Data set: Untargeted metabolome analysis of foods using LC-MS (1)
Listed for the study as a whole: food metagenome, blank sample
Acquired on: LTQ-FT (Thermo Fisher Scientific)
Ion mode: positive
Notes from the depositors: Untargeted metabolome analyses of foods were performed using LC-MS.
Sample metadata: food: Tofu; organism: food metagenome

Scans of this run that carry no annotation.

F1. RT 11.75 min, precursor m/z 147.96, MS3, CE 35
101.908:206 129.907:999

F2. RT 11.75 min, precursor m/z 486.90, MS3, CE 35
325.042:999

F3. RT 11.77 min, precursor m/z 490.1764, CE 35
147.946:999

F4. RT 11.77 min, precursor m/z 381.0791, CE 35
201.024:999 204.000:94 219.125:737

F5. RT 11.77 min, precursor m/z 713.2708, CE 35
357.134:329 371.982:480 518.775:929 519.966:412 541.977:999 543.321:596

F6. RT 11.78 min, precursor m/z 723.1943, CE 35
311.169:103 365.282:140 366.083:155 379.194:999 380.170:847 406.961:403 436.493:41 466.862:82 487.574:45 543.149:97 553.891:86 560.977:150 625.049:107 704.904:208

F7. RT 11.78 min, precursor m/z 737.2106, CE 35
381.202:998 658.973:999

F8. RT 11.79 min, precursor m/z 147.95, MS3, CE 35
101.954:139 129.937:999

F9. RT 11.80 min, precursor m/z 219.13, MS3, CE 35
167.363:999

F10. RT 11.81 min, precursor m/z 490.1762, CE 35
147.949:999

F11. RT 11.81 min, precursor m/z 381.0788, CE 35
201.048:999 218.984:413 368.762:77

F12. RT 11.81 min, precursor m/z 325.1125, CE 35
144.882:101 162.864:228 252.994:43 258.970:92 268.188:999 269.216:183 271.013:240 288.830:914 307.014:78
